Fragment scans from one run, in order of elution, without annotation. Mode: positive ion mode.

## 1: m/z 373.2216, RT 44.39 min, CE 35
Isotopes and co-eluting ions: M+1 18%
109.035:3 119.061:5 134.890:12 175.034:18 193.096:29 211.122:100 233.124:3 239.053:3 284.997:3 302.342:2 310.317:4 311.226:4 313.336:10 327.220:7 329.397:3 341.336:4 346.275:3 355.140:25

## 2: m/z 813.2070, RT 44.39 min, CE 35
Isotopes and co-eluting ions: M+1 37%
271.179:51 403.173:4 433.144:5 519.142:100 565.224:5 651.186:76 663.224:3 681.167:3 795.291:4

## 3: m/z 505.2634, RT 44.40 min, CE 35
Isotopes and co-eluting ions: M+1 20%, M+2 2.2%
187.051:14 327.155:14 333.173:11 375.072:11 377.172:15 422.074:13 431.805:18 447.274:12 461.336:25 463.308:62 465.028:12 471.337:32 475.270:12 479.357:33 484.552:15 488.448:21 489.182:100 498.291:31

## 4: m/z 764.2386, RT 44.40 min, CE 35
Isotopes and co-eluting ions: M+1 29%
301.102:3 420.309:5 549.196:2 595.150:2 681.201:58 720.264:100 732.450:5 746.284:7

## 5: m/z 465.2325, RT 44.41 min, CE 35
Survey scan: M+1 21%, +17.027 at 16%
249.108:16 259.220:33 267.117:15 268.158:8 303.088:100 304.124:70 329.099:10 377.944:10 400.972:8 406.351:8 420.238:10 421.134:17 422.294:14 427.194:12 430.494:16 447.475:44 448.304:83 449.220:11

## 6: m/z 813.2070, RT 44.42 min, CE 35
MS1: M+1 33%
271.083:60 403.308:3 433.030:6 475.248:3 519.162:100 565.256:4 651.169:81 727.229:3 795.214:3

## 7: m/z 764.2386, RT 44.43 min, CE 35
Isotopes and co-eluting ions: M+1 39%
301.052:2 420.335:5 549.152:2 595.117:2 681.240:63 720.267:100 732.361:2 746.286:5

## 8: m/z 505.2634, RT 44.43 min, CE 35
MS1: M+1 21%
259.301:13 331.277:19 345.139:14 375.300:19 378.231:12 387.283:13 428.224:9 441.015:9 445.218:8 447.194:10 461.319:21 463.245:27 471.438:13 477.324:10 479.499:20 489.347:100 493.758:8 497.748:14

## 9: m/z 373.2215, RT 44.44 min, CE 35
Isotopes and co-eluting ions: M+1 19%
108.948:2 119.125:8 120.038:7 134.133:3 135.114:13 136.159:12 175.114:10 176.119:14 193.050:12 194.041:28 211.066:50 212.139:100 312.381:3 314.336:3 356.250:6

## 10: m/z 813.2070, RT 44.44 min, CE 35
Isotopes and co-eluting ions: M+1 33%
271.078:60 272.141:10 403.171:3 433.149:6 475.202:3 519.177:100 520.260:21 565.115:3 651.208:81 652.225:23 795.303:2

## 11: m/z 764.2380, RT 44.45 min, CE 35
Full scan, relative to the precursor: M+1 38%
301.234:2 420.246:4 549.148:2 681.197:59 720.271:100 746.392:4

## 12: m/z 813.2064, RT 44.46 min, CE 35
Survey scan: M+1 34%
271.109:53 272.178:5 403.128:3 433.162:6 475.152:3 519.179:100 520.209:15 565.161:4 651.181:84 652.239:13 727.151:2 795.129:3

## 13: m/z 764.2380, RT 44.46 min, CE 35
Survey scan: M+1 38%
301.196:2 420.260:6 595.280:2 681.173:64 682.261:43 720.304:100 721.330:82 746.317:5 747.234:6

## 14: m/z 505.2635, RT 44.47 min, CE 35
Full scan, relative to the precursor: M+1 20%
320.989:11 341.166:16 345.254:18 391.355:13 431.310:12 433.220:14 440.797:13 441.420:40 444.953:13 457.432:19 461.526:12 462.939:18 471.362:19 472.499:20 476.448:15 477.337:12 489.259:100 497.751:17

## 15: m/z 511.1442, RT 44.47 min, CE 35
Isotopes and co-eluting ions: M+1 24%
190.985:2 245.062:99 263.148:39 335.248:10 417.263:3 467.152:4 493.135:100

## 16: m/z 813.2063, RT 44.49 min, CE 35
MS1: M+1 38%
271.115:56 272.155:5 403.219:2 433.079:4 475.242:3 519.185:100 520.194:14 565.141:3 651.180:84 652.214:13 727.184:4 795.173:2

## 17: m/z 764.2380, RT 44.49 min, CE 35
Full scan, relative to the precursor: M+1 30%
420.287:4 421.304:3 550.273:3 681.233:33 682.173:54 720.280:48 721.300:100 746.245:2 747.328:5

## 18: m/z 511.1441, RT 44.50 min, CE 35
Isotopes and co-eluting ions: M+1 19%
191.067:3 245.061:100 263.013:42 335.168:4 493.076:82

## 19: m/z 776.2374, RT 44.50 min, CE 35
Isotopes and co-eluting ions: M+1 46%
240.128:5 258.233:11 270.298:4 271.223:9 420.299:2 444.317:5 462.359:24 475.132:3 488.254:8 506.330:23 558.395:5 690.394:30 732.314:100 758.468:7

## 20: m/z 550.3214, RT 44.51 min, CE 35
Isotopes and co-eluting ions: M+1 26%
192.891:9 211.098:28 301.972:9 313.143:9 340.176:11 357.157:12 373.072:100 388.338:9 488.579:10 496.441:10 503.942:16 504.945:41 506.142:18 514.411:9 518.906:10 532.272:54 534.531:10 540.808:16

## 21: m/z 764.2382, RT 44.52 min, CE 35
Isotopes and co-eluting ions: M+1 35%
420.175:7 421.288:2 549.133:2 595.093:3 681.151:49 682.202:53 720.253:75 721.290:100 746.395:4 747.392:7

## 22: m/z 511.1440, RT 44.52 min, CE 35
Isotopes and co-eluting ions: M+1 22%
191.061:3 245.103:100 263.120:38 335.166:3 493.127:80

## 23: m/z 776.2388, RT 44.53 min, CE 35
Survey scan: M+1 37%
240.126:8 258.226:13 270.239:4 271.186:7 426.213:3 444.372:6 462.254:27 488.234:6 506.339:21 558.330:3 690.308:30 732.342:100 757.205:2 758.320:8

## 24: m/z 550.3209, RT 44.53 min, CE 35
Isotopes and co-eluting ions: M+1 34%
211.118:18 302.315:23 373.001:100 375.118:16 385.224:12 440.974:11 445.245:13 500.608:15 503.470:12 504.681:90 505.522:14 506.404:19 520.573:29 527.410:18 532.333:84 533.355:12 540.733:10 541.569:10

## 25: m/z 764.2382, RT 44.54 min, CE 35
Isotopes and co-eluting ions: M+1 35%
420.230:4 421.245:2 681.381:10 682.226:47 683.270:19 721.281:100 722.298:35 747.305:6 748.363:4

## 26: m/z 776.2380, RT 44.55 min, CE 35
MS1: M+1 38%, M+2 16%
240.200:6 258.167:10 270.148:2 271.134:7 288.252:3 444.312:5 462.255:27 488.245:4 506.341:19 558.208:3 690.332:28 732.381:100 758.266:7

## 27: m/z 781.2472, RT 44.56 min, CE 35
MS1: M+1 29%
261.227:59 443.353:46 486.574:42 507.208:48 539.236:66 587.647:33 589.643:98 605.471:48 619.349:37 655.346:66 663.612:48 723.074:46 735.960:33 744.735:36 748.339:100 749.311:34 762.492:89 763.461:72

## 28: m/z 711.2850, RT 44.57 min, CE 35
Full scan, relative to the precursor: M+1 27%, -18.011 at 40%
271.293:24 343.398:37 419.329:31 521.569:40 535.144:24 542.397:23 546.693:55 565.223:40 623.337:24 650.504:29 651.813:18 665.810:25 667.322:19 675.282:36 678.391:31 679.376:21 692.443:86 693.556:100

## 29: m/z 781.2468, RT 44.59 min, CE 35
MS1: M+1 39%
341.031:23 374.171:19 397.763:18 443.530:36 599.767:27 605.043:40 611.359:25 627.851:24 659.204:49 709.058:18 735.838:24 737.218:34 745.376:29 748.535:24 749.544:41 755.461:32 762.250:100 763.451:80

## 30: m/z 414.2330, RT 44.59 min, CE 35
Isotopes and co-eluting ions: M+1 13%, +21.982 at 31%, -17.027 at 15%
132.980:8 145.012:4 150.098:4 151.083:4 162.819:5 207.067:43 234.767:20 241.013:7 258.096:8 258.800:41 265.056:23 295.051:100 328.149:4 369.230:5 395.432:15 396.189:38 396.878:42 405.018:4

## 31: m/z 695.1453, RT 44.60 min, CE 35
271.078:100 428.994:3 475.309:3 501.150:2 519.165:23 609.239:22 644.371:4 645.405:3 651.114:4 658.245:3 662.251:5 663.357:3 676.287:17 677.278:12

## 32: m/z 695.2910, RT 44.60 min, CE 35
225.052:2 271.093:100 313.196:2 433.285:3 519.148:23 609.264:20 645.450:5 651.224:3 663.400:3 676.457:8 677.445:12

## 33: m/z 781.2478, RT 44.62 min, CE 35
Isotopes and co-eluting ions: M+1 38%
261.072:18 282.972:20 357.300:23 425.432:18 443.163:45 450.842:18 569.296:21 589.437:23 618.089:23 647.134:24 649.273:20 736.442:24 737.497:30 744.400:20 748.468:56 749.440:81 762.380:39 763.441:100

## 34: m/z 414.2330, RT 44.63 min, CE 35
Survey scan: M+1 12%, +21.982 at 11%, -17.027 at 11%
132.992:6 144.966:4 150.104:5 162.905:7 207.144:25 233.987:3 234.814:18 240.939:8 258.147:17 258.834:26 264.099:5 264.919:30 277.081:5 281.858:3 294.353:18 295.061:100 328.252:4 404.667:5

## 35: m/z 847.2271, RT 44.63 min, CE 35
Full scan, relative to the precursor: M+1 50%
317.068:100 351.197:18 359.406:22 369.066:64 450.184:10 461.002:12 479.194:94 539.523:10 582.153:11 667.358:9 682.451:13 685.030:39 686.031:14 770.859:13 802.529:12 810.508:13 828.001:20 828.765:12

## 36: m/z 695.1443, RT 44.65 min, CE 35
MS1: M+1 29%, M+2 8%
271.181:100 429.089:2 433.115:3 475.221:2 519.261:20 609.157:20 651.288:4 662.329:2 676.304:5 677.382:10

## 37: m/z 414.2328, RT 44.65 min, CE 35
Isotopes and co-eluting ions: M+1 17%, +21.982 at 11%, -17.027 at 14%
132.907:6 163.016:5 207.112:18 233.977:4 234.958:14 241.026:4 258.757:45 264.888:40 277.078:3 293.757:4 294.953:100 328.234:4 368.177:4 369.299:6 395.205:11 396.218:37 396.821:35 404.307:3

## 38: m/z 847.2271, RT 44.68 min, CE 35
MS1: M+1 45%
317.071:100 351.077:8 359.209:6 369.085:45 443.332:6 461.038:8 479.078:57 682.490:8 685.273:14 686.157:6 733.391:7 799.261:8 802.359:9 803.431:9 810.350:9 814.168:5 828.477:15 829.286:6

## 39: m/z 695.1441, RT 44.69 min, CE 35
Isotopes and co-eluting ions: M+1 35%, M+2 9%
271.107:100 272.096:15 313.170:2 433.162:2 501.265:3 519.172:20 520.155:6 538.306:2 609.166:19 610.182:7 651.268:4 677.243:11

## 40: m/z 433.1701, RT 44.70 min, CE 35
271.100:100 415.336:2

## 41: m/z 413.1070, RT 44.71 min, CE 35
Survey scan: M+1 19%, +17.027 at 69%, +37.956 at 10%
127.032:5 165.099:5 189.003:10 231.023:26 248.802:22 271.189:6 291.284:5 327.191:23 338.182:5 340.155:5 367.312:13 368.729:7 369.338:14 377.188:22 381.346:9 383.310:7 394.452:68 395.246:100

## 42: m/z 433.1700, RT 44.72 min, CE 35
271.080:100 415.160:2

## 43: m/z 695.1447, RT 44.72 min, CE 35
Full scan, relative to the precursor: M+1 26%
271.111:100 272.179:11 433.102:2 519.140:20 520.211:5 609.203:18 610.268:5 651.212:4 677.234:8

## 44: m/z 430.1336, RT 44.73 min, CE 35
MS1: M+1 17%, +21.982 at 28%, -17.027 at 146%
126.991:8 144.895:5 189.002:7 212.990:3 230.905:73 248.271:12 248.988:92 273.060:4 338.138:6 359.095:7 376.177:10 376.972:60 395.042:100 413.379:2

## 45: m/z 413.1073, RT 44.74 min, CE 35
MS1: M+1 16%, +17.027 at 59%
189.221:4 207.116:3 231.016:20 249.020:20 250.196:6 251.169:4 289.144:6 301.149:5 327.241:4 331.030:5 367.189:16 368.320:4 369.339:17 377.210:14 385.101:5 394.354:61 395.217:100 403.005:3

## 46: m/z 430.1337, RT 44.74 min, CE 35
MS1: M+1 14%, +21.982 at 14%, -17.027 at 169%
126.919:6 145.018:4 189.045:7 212.945:3 230.904:51 247.007:3 248.294:14 248.921:62 272.987:5 338.138:3 359.067:5 376.810:53 394.407:16 395.042:64 411.320:9 412.671:100

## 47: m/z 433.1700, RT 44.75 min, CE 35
271.044:100 373.026:3 397.234:2 415.167:4

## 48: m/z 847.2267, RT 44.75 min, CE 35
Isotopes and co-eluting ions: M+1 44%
317.129:77 318.243:14 351.088:9 352.278:11 359.179:19 369.134:29 383.335:12 479.081:100 480.107:26 599.012:16 671.602:14 672.472:10 685.162:14 685.966:20 686.579:9 827.085:8 829.726:27 830.489:28

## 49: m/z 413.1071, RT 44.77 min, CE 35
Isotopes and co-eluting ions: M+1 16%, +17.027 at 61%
126.892:3 189.088:7 231.047:25 248.231:6 249.014:17 250.190:4 251.239:3 289.093:5 326.987:4 346.251:3 354.200:4 367.232:9 369.135:10 376.437:6 377.109:18 394.380:49 395.141:100 403.759:3

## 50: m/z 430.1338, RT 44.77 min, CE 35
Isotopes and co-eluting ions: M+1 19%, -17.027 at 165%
126.978:8 144.986:4 189.076:9 213.176:4 230.851:66 247.310:4 249.017:73 272.961:5 358.947:5 376.113:10 376.889:58 394.986:100 411.479:16

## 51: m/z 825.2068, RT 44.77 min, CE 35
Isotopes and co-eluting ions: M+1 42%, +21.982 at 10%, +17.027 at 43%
382.356:22 577.249:27 586.952:23 604.231:27 631.329:16 632.588:28 648.517:100 649.291:27 661.960:54 692.409:18 739.405:16 754.969:17 780.492:21 781.389:44 790.651:15 801.768:21 806.373:34 807.414:87

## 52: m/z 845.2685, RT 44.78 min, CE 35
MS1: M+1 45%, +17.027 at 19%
434.395:47 452.516:24 520.050:19 548.980:24 549.803:37 593.632:34 668.047:21 681.160:23 682.314:29 683.458:78 689.244:21 693.098:26 694.394:24 788.572:100 809.598:20 812.617:21 826.555:43 827.459:28

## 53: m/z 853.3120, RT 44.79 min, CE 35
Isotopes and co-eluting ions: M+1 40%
519.293:8 619.334:7 627.269:21 638.430:9 642.418:10 659.430:21 660.447:7 661.278:8 664.150:7 691.469:8 696.250:25 789.318:9 803.552:42 809.548:23 817.268:12 821.298:69 833.712:8 835.323:100

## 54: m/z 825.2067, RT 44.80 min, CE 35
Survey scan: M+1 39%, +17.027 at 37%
396.957:17 409.112:19 432.748:14 574.748:12 577.443:13 604.700:30 632.600:15 647.257:20 648.341:45 668.097:25 678.482:13 730.606:14 743.562:13 780.496:15 781.500:24 788.628:31 806.304:100 807.321:21

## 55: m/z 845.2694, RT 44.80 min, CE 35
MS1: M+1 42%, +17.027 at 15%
351.244:8 436.264:18 442.315:46 497.345:48 511.525:34 525.343:9 538.545:26 550.187:36 596.386:27 630.184:15 680.720:19 683.535:44 783.665:32 785.343:29 788.685:100 798.805:39 801.114:9 827.475:32

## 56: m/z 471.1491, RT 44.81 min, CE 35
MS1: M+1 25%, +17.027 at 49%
144.893:6 163.014:11 205.150:53 223.084:100 288.826:10 306.894:23 309.179:15 326.974:4 379.320:8 380.161:6 385.170:11 389.107:21 395.045:7 427.218:42 435.201:5 452.287:21 453.120:31 454.215:7

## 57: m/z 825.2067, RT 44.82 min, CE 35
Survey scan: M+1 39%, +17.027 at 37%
271.161:8 406.343:48 408.212:26 424.202:53 502.192:10 519.454:8 538.297:18 556.357:42 650.524:7 676.285:18 694.359:100 781.423:14 782.268:13 789.366:7 793.461:15 794.481:8 807.502:8 808.452:7

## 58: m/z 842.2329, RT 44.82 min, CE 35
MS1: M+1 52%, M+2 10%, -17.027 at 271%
403.279:29 418.387:31 604.311:39 627.658:30 647.320:79 658.068:45 679.641:74 708.967:47 713.370:48 722.393:50 735.874:40 753.751:83 754.543:31 781.754:28 796.592:48 809.862:70 823.431:100 832.704:30

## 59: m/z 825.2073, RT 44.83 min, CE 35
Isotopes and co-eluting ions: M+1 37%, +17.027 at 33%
306.326:21 331.334:14 363.102:20 385.287:8 518.973:19 613.447:8 631.156:23 648.449:14 661.583:13 693.194:16 701.289:8 703.456:12 739.372:9 780.470:44 793.775:12 806.200:49 807.461:100 818.886:9

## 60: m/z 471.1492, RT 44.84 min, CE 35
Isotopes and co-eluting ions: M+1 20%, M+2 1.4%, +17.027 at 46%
137.077:4 162.958:20 179.208:5 205.050:38 223.142:100 270.830:5 289.209:9 306.815:30 309.176:9 380.159:11 385.038:8 389.173:24 395.081:4 407.209:4 427.150:46 435.134:17 452.428:21 453.237:29

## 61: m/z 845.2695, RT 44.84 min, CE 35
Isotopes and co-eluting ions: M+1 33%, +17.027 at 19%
285.078:32 301.053:100 337.152:55 418.164:22 442.978:21 458.122:25 490.884:34 541.565:19 551.372:42 564.151:21 567.491:20 570.154:41 644.228:15 780.218:35 809.509:15 816.750:98 826.428:35 827.406:61

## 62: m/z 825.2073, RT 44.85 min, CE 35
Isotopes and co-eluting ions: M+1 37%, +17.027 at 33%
278.276:6 388.302:7 406.362:27 424.345:41 484.307:7 502.328:11 535.446:6 556.234:26 648.924:4 667.838:4 676.559:7 687.951:5 694.294:100 736.355:6 752.798:6 782.530:11 788.319:13 793.371:5

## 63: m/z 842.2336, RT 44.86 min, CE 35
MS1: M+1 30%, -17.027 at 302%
444.103:25 463.284:30 561.525:100 569.635:32 597.770:43 611.412:70 623.530:30 648.371:62 656.324:25 666.506:67 708.001:69 743.991:39 775.456:24 779.649:38 781.447:85 806.326:23 819.368:74 824.194:47

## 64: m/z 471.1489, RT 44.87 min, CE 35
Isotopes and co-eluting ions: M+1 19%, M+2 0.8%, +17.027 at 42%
144.938:7 163.049:21 205.064:43 223.198:100 271.016:8 288.961:22 306.979:32 309.073:25 379.146:6 380.227:7 385.276:11 389.143:23 407.201:6 427.311:34 434.468:9 435.220:15 452.500:39 453.288:30

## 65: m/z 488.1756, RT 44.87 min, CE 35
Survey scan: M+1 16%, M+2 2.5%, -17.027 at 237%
144.883:4 162.953:25 271.215:4 288.274:7 288.938:53 306.976:100 401.377:2 434.775:5 452.464:2 469.552:15 471.387:4

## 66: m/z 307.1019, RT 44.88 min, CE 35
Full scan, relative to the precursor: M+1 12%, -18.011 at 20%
108.917:7 127.022:55 145.048:9 163.005:10 186.963:26 204.972:88 252.895:2 270.961:28 288.964:100

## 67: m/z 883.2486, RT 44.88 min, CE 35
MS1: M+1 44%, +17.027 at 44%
355.350:14 423.328:31 470.787:16 520.367:27 537.173:51 549.324:78 571.015:22 622.420:14 677.045:98 702.511:16 707.261:100 714.459:24 790.053:66 839.415:99 846.743:61 864.415:94 865.320:23

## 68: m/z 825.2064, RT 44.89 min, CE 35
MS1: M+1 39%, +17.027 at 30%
312.992:11 388.075:10 402.885:10 406.269:62 424.159:46 484.021:10 502.410:12 520.247:16 527.315:21 542.697:12 556.454:9 658.173:11 663.694:17 694.546:100 695.979:18 762.330:16 765.638:12 808.447:27

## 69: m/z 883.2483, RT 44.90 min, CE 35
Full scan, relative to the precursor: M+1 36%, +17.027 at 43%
313.030:22 354.289:27 364.920:21 371.295:29 577.343:26 635.228:100 662.601:73 675.199:76 703.465:63 705.392:31 720.407:32 750.533:41 786.219:46 816.281:27 839.409:33 852.971:44 854.667:34 865.534:43

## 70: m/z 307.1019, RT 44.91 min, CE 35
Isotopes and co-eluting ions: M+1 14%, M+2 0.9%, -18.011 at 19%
108.924:8 126.910:59 145.045:9 162.969:13 187.058:31 205.077:93 253.097:3 271.187:19 289.136:100

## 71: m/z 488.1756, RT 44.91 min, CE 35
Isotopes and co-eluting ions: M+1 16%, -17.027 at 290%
144.893:3 162.975:10 270.995:5 288.908:34 307.084:57 452.912:2 469.393:8 470.014:6 470.667:100

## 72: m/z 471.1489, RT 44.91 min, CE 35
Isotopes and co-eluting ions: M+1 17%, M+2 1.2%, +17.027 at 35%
165.107:6 179.209:5 205.121:26 223.136:100 224.157:8 309.174:5 380.096:14 380.822:6 385.256:9 389.111:16 389.796:12 408.316:5 427.143:18 428.367:7 436.219:4 453.384:23 454.299:23 455.379:5

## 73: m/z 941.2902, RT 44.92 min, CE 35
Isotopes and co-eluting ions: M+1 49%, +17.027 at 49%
320.157:33 357.273:89 364.124:58 451.019:40 519.484:30 528.839:98 595.155:67 645.218:47 700.276:77 722.343:40 725.545:66 740.614:45 762.371:40 763.891:74 784.311:36 824.604:72 870.563:52 922.704:100

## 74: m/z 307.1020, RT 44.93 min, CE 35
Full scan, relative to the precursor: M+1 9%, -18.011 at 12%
108.978:6 126.925:50 144.851:15 162.989:13 187.073:28 204.979:89 252.941:3 270.981:32 288.998:100

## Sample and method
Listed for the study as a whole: Petroselinum crispum, blank sample
Instrument: LTQ-FT (Thermo Fisher Scientific)
Sample: cultivar: Paramount; organism: Petroselinum crispum; tissue: shoot
Study: LC-MS analysis of parsley
